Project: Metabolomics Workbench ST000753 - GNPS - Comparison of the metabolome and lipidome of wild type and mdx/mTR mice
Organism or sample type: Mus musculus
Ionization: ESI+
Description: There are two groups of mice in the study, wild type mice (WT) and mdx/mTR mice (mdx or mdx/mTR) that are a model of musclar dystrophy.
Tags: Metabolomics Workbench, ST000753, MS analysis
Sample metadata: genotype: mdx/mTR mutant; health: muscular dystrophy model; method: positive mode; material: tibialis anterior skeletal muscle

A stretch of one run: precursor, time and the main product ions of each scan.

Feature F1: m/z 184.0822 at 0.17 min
BEGIN PEAKS
59.0611 ... 47
82.9958 ... 1000
84.0786 ... 245
88.1094 ... 13
96.0810 ... 37
100.0336 ... 13
101.0055 ... 561
101.0617 ... 34
101.1031 ... 86
101.9447 ... 41
111.0012 ... 24
119.0133 ... 15
124.0207 ... 634
124.0745 ... 38
125.0197 ... 20
125.0317 ... 20
125.1037 ... 143
138.0950 ... 16
142.0311 ... 11
142.0546 ... 75
142.0871 ... 54
142.9703 ... 32
143.0106 ... 126
143.0495 ... 463
166.1255 ... 17
166.9770 ... 12
167.0339 ... 47
END PEAKS

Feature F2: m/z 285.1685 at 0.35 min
BEGIN PEAKS
59.0616 ... 42
71.0362 ... 309
73.0323 ... 57
84.0756 ... 32
88.0614 ... 227
88.1130 ... 33
90.0584 ... 52
100.0375 ... 72
105.0879 ... 46
116.9505 ... 46
126.0193 ... 59
142.0801 ... 386
155.0261 ... 164
164.9551 ... 32
177.0375 ... 676
179.0342 ... 1000
184.0878 ... 142
201.1181 ... 170
207.1337 ... 36
225.0798 ... 67
225.1052 ... 49
229.0946 ... 94
235.1261 ... 57
239.1118 ... 69
243.1183 ... 113
243.1484 ... 54
243.1667 ... 39
249.1747 ... 35
250.1250 ... 32
267.1122 ... 90
267.1499 ... 130
267.1889 ... 65
268.0451 ... 49
268.0826 ... 33
268.1389 ... 65
268.1664 ... 33
END PEAKS

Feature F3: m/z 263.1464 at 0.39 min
BEGIN PEAKS
90.0552 ... 15
98.9196 ... 72
112.8949 ... 1000
114.8924 ... 689
120.9695 ... 11
132.0767 ... 143
136.9761 ... 23
150.9785 ... 39
164.9333 ... 29
180.9227 ... 11
180.9661 ... 55
186.8350 ... 16
188.8228 ... 28
202.9314 ... 20
202.9696 ... 31
219.0976 ... 13
228.1604 ... 14
245.1080 ... 15
END PEAKS

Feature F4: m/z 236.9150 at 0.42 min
BEGIN PEAKS
136.9398 ... 569
138.9383 ... 1000
176.8741 ... 10
236.9162 ... 391
END PEAKS

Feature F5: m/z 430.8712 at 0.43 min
BEGIN PEAKS
136.9400 ... 868
234.9174 ... 1000
332.8949 ... 750
430.8734 ... 238
END PEAKS

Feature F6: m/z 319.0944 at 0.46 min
BEGIN PEAKS
94.9303 ... 19
122.9227 ... 20
136.9391 ... 207
138.9373 ... 243
218.9425 ... 62
220.8999 ... 50
220.9434 ... 123
220.9981 ... 8
221.0350 ... 5
234.9158 ... 55
236.9145 ... 76
274.9066 ... 36
319.0968 ... 1000
END PEAKS

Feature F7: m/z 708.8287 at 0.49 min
BEGIN PEAKS
136.9370 ... 190
166.9452 ... 72
176.8749 ... 125
176.8835 ... 80
218.9409 ... 205
234.9203 ... 410
264.9320 ... 91
292.8740 ... 69
316.9203 ... 631
332.8929 ... 468
392.8965 ... 106
414.8913 ... 270
414.9134 ... 102
425.1349 ... 198
425.1518 ... 78
427.1382 ... 97
428.1372 ... 111
438.8542 ... 84
453.1621 ... 330
512.8004 ... 76
512.8737 ... 644
528.8492 ... 77
528.8730 ... 164
542.8978 ... 130
550.8607 ... 126
610.6103 ... 66
610.7436 ... 149
610.7676 ... 154
610.8459 ... 1000
610.9061 ... 149
611.0306 ... 99
646.7065 ... 68
648.5347 ... 68
648.6981 ... 131
648.7532 ... 125
648.8410 ... 119
END PEAKS

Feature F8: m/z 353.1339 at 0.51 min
BEGIN PEAKS
75.0511 ... 6
96.9237 ... 13
112.8927 ... 46
117.0692 ... 8
136.9372 ... 37
138.9401 ... 9
172.8981 ... 33
179.0683 ... 10
209.0728 ... 11
254.9142 ... 35
255.0343 ... 9
255.0976 ... 84
255.1228 ... 32
270.8198 ... 14
271.1008 ... 30
271.1342 ... 20
272.1158 ... 12
279.0999 ... 14
279.1384 ... 31
281.1558 ... 15
292.8622 ... 6
293.0325 ... 9
293.0550 ... 13
293.0982 ... 55
321.1890 ... 7
335.2468 ... 7
353.1383 ... 1000
END PEAKS

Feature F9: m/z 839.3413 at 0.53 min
BEGIN PEAKS
425.1362 ... 500
453.1671 ... 1000
839.3400 ... 133
END PEAKS

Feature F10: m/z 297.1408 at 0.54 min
BEGIN PEAKS
57.0731 ... 9
59.0611 ... 19
71.0533 ... 8
81.0705 ... 7
95.0866 ... 12
105.0683 ... 25
114.8946 ... 10
119.0845 ... 11
121.0329 ... 32
122.0295 ... 13
133.0631 ... 245
147.0803 ... 7
149.0231 ... 328
150.0253 ... 336
151.0728 ... 11
151.1468 ... 15
163.1162 ... 10
177.1263 ... 8
196.1398 ... 9
201.1657 ... 6
205.0853 ... 43
206.0875 ... 93
209.1046 ... 26
237.1187 ... 12
237.1253 ... 7
247.1385 ... 10
261.1748 ... 12
261.1906 ... 7
262.1060 ... 7
279.1190 ... 34
279.1442 ... 8
279.1603 ... 22
279.1902 ... 35
279.2331 ... 86
280.1605 ... 175
297.1433 ... 1000
END PEAKS

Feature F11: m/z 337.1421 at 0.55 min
BEGIN PEAKS
59.0616 ... 660
89.1151 ... 25
133.1004 ... 40
136.9409 ... 41
153.0808 ... 11
160.9897 ... 33
172.9380 ... 23
176.8672 ... 23
176.8834 ... 110
178.8738 ... 47
195.0758 ... 24
201.0450 ... 37
265.1115 ... 57
273.1283 ... 43
277.0576 ... 58
277.1070 ... 58
279.0872 ... 160
319.2328 ... 47
337.1457 ... 1000
END PEAKS

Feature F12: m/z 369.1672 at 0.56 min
BEGIN PEAKS
81.0349 ... 12
89.1144 ... 12
105.0711 ... 93
112.8963 ... 21
119.0491 ... 22
119.0882 ... 11
133.0638 ... 11
136.9410 ... 17
153.0921 ... 20
166.1186 ... 17
195.0758 ... 9
267.1399 ... 22
281.1179 ... 22
287.0927 ... 6
287.1154 ... 22
309.1720 ... 23
309.2068 ... 23
337.1963 ... 9
351.2260 ... 9
369.1668 ... 1000
END PEAKS
